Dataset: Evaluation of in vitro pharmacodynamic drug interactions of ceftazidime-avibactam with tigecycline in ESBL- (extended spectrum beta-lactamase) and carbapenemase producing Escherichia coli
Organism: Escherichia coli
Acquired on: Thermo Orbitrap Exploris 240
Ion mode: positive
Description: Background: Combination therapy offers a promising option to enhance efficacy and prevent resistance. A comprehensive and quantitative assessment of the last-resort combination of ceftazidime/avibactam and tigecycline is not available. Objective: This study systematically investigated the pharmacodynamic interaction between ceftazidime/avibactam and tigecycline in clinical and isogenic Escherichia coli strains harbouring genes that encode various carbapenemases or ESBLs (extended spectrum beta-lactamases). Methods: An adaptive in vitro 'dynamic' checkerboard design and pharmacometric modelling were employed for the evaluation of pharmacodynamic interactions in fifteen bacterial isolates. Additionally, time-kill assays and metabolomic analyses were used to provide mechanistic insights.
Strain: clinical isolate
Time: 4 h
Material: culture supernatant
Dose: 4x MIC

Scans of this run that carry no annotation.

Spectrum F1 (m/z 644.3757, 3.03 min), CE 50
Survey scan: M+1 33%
big peaks [over 30%]: [70.2980; 71.7167; 110.0716; 228.4099; 251.1501]

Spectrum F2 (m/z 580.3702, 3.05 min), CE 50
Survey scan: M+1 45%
big peaks [over 30%]: [286.8770; 433.2455; 488.2915; 540.1178]

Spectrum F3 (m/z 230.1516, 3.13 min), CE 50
small peaks [up to 10%]: [72.0806; 86.0962]
big peaks [over 30%]: [70.0650; 71.0683]

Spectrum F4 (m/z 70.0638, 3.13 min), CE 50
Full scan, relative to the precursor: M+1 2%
small peaks [up to 10%]: [43.0541; 68.0494]
big peaks [over 30%]: [70.0650]

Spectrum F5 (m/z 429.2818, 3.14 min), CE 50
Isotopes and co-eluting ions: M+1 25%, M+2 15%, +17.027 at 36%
mid-size peaks [10 to 30%]: [71.2224; 110.0944]
big peaks [over 30%]: [70.0650; 86.0963; 228.3998; 228.4319]

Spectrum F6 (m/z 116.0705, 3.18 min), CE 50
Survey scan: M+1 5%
mid-size peaks [10 to 30%]: [116.0705]
big peaks [over 30%]: [70.0650]

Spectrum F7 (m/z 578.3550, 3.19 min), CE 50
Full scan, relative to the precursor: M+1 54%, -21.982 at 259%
mid-size peaks [10 to 30%]: [123.2573; 173.7168; 228.4803; 294.5756; 491.3808; 520.5990]
big peaks [over 30%]: [70.0650; 228.3850; 228.4294]

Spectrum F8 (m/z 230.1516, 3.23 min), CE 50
small peaks [up to 10%]: [72.0805; 86.0963]
big peaks [over 30%]: [70.0650; 71.0683]

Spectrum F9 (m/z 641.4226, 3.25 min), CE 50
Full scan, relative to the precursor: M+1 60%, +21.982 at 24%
mid-size peaks [10 to 30%]: [86.4442; 89.2783; 210.4400]
big peaks [over 30%]: [70.0650; 228.3997; 228.4319]

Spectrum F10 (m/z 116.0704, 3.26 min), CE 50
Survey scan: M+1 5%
mid-size peaks [10 to 30%]: [116.0705]
big peaks [over 30%]: [70.0650]

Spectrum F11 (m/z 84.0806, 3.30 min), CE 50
mid-size peaks [10 to 30%]: [56.0494]
big peaks [over 30%]: [84.0806]

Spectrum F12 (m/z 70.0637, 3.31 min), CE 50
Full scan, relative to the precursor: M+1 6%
small peaks [up to 10%]: [43.0541]
big peaks [over 30%]: [70.0650]
